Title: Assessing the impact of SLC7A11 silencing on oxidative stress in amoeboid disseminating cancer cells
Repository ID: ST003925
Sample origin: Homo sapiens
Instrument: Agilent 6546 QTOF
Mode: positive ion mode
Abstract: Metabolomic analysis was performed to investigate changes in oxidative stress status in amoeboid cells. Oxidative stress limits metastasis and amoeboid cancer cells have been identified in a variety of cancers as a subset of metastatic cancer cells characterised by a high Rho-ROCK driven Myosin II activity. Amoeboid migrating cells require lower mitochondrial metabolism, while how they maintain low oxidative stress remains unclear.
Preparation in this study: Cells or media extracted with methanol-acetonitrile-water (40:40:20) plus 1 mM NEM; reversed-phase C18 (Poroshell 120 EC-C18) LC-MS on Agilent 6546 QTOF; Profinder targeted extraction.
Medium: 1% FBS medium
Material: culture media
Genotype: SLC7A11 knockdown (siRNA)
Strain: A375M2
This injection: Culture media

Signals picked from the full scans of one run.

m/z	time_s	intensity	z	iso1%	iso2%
167.069	1094	3.0e4	1	12	-
384.092	1094	2.9e4	1	27	-
251.235	1094	6.2e3	-	-	-
729.381	1094	6.1e3	1	46	-
323.157	1095	1.8e4	1	23	-
898.494	1095	1.0e4	1	54	20
839.282	1096	1.3e4	1	48	23
282.277	1096	1.2e4	1	32	-
337.159	1096	7.1e3	1	36	45
445.252	1096	6.2e3	1	44	-
599.233	1097	1.0e4	1	43	-
1069.808	1097	6.2e3	-	-	-
429.237	1098	2.8e4	-	-	-
407.164	1099	1.0e4	-	-	-
574.456	1099	6.0e3	-	-	-
803.537	1100	3.1e4	-	-	-
312.360	1101	3.1e4	1	31	-
929.669	1101	2.5e4	-	-	-
339.175	1101	1.4e4	-	-	-
944.658	1102	7.5e3	1	46	-
423.195	1103	2.4e4	1	25	10
389.169	1103	8.0e3	-	-	-
428.370	1104	2.8e4	1	32	-
372.362	1104	1.3e4	-	-	-
804.540	1105	1.9e4	1	33	-
372.344	1105	1.9e4	1	31	-
555.373	1107	2.3e4	-	-	-
415.269	1107	1.4e4	1	22	-
930.669	1107	8.5e3	-	-	-
653.357	1107	7.2e3	-	-	-
943.654	1108	1.2e4	-	-	-
808.575	1108	6.7e3	-	-	-
430.240	1110	8.7e3	-	-	-
397.158	1110	8.4e3	-	-	-
223.110	1110	6.1e3	-	-	-
186.220	1111	1.9e4	1	19	-
609.330	1112	2.5e4	1	29	10
495.217	1113	7.1e3	-	-	-
298.344	1114	3.5e4	1	22	-
103.954	1114	1.1e4	-	-	-
353.133	1115	1.1e4	-	-	-
226.949	1115	9.9e3	-	-	-
1070.797	1115	6.1e3	-	-	-
556.384	1117	6.7e3	-	-	-
391.281	1118	9.3e3	-	-	-
209.152	1119	1.0e4	-	-	-
416.370	1120	7.8e3	1	36	-
555.366	1122	2.6e4	-	-	-
549.233	1123	4.1e4	1	33	-
1083.783	1123	7.4e3	-	-	-
944.645	1124	6.1e3	1	41	-
317.204	1125	6.7e3	1	29	-
333.313	1125	6.6e3	1	35	-
299.217	1125	6.3e3	-	-	-
381.143	1127	6.2e3	-	-	-
481.255	1128	7.3e3	-	-	-
324.360	1129	4.3e4	1	23	-
365.112	1129	3.0e4	1	32	-
301.138	1129	8.6e3	-	-	-
879.513	1129	7.1e3	1	69	65
149.022	1130	2.5e4	-	-	-
323.120	1130	2.3e4	1	19	-
556.367	1130	8.9e3	-	-	-
397.138	1130	6.1e3	-	-	-
581.251	1131	6.0e3	-	-	-
413.190	1132	1.7e4	1	35	-
885.516	1134	3.4e4	1	56	23
147.079	1134	2.2e4	-	-	-
369.381	1134	7.8e3	-	-	-
547.246	1134	6.5e3	-	-	-
347.180	1135	1.0e4	-	-	-
901.505	1135	6.2e3	1	74	-
498.304	1137	8.5e3	-	-	-
509.232	1138	4.6e4	1	29	8
475.321	1138	1.3e4	1	42	-
251.123	1138	6.2e3	-	-	-
569.378	1139	9.7e3	-	-	-
431.295	1141	3.7e4	1	24	6
311.292	1141	1.6e4	1	23	-
556.452	1141	9.7e3	1	57	-
1055.797	1143	9.4e3	1	23	-
459.352	1143	6.9e3	1	35	-
556.396	1144	6.3e3	-	-	-
343.243	1145	4.1e4	1	23	-
354.406	1145	7.0e3	-	-	-
299.217	1146	2.4e4	1	22	-
1052.857	1147	8.4e3	-	-	-
1084.793	1147	6.6e3	-	-	-
351.175	1148	1.2e4	-	-	-
312.360	1149	3.5e4	1	27	-
400.375	1149	3.3e4	1	30	-
439.227	1149	1.1e4	1	25	-
289.152	1152	3.3e4	1	16	-
465.243	1152	7.0e3	-	-	-
641.309	1154	1.5e4	1	40	13
116.088	1154	8.4e3	-	-	-
451.227	1155	1.4e4	1	17	-
497.217	1155	6.5e3	-	-	-
345.165	1156	1.0e4	1	30	-
431.312	1157	1.1e4	1	38	-
241.120	1158	1.5e4	1	21	-
213.126	1158	1.5e4	1	22	-
273.146	1158	1.1e4	1	27	-
305.172	1158	8.2e3	-	-	-
351.133	1159	2.2e4	1	22	-
243.134	1159	1.4e4	-	-	-
865.534	1159	9.9e3	1	69	31
509.431	1159	6.4e3	-	-	-
199.110	1163	9.3e3	-	-	-
143.084	1163	8.1e3	-	-	-
388.387	1164	4.2e4	1	29	-
227.105	1164	6.5e3	-	-	-
419.200	1165	6.6e3	-	-	-
445.310	1166	6.8e3	-	-	-
415.206	1167	7.9e3	-	-	-
564.333	1167	6.4e3	1	45	-
189.126	1168	1.0e4	-	-	-
584.481	1168	8.6e3	1	58	-
249.183	1169	1.3e4	-	-	-
493.237	1170	1.3e4	1	33	-
567.274	1171	2.1e4	1	30	-
352.244	1171	1.9e4	1	24	-
465.243	1173	1.9e4	1	26	-
577.199	1174	7.1e3	-	-	-
235.131	1175	2.0e4	-	-	-
315.133	1175	2.0e4	1	24	-
813.561	1175	9.7e3	1	64	35
471.290	1175	6.4e3	-	-	-
340.391	1176	3.0e4	1	28	-
161.095	1176	3.0e4	1	15	-
203.105	1176	2.8e4	1	16	-
294.204	1176	2.8e4	1	22	-
277.178	1176	1.8e4	1	21	-
575.330	1176	1.1e4	1	34	-
179.105	1176	7.7e3	-	-	-
435.196	1176	7.4e3	-	-	-
322.235	1176	6.7e3	-	-	-
607.239	1178	2.0e4	1	35	-
460.412	1180	8.1e3	-	-	-
556.389	1181	1.0e4	-	-	-
897.606	1183	7.6e3	1	53	-
757.466	1183	7.3e3	-	-	-
452.515	1184	7.5e3	-	-	-
479.258	1185	1.3e4	1	29	-
556.397	1185	9.2e3	-	-	-
530.419	1185	7.3e3	-	-	-
399.235	1186	1.2e4	1	34	-
437.190	1186	1.2e4	1	37	-
458.283	1186	7.0e3	-	-	-
416.262	1187	9.0e3	1	33	-
713.439	1187	8.7e3	1	57	-
484.251	1188	3.2e4	1	34	-
505.179	1188	2.4e4	1	33	12
365.134	1188	2.1e4	1	30	-
395.203	1188	2.0e4	1	22	-
1019.602	1188	1.5e4	1	72	29
526.272	1188	1.2e4	1	45	-
225.111	1188	1.0e4	-	-	-
467.223	1188	8.1e3	-	-	-
512.282	1188	7.9e3	-	-	-
533.408	1188	6.2e3	-	-	-
669.413	1190	1.2e4	-	-	-
565.228	1190	9.9e3	1	40	-
519.410	1191	1.4e4	1	33	16
480.401	1191	7.9e3	-	-	-
593.289	1192	9.8e3	1	42	-
625.389	1193	1.5e4	1	38	-
445.253	1193	7.6e3	-	-	-
399.248	1193	7.3e3	-	-	-
475.227	1194	2.4e4	1	31	-
511.190	1194	9.6e3	-	-	-
553.274	1194	6.1e3	-	-	-
529.425	1195	1.4e4	-	-	-
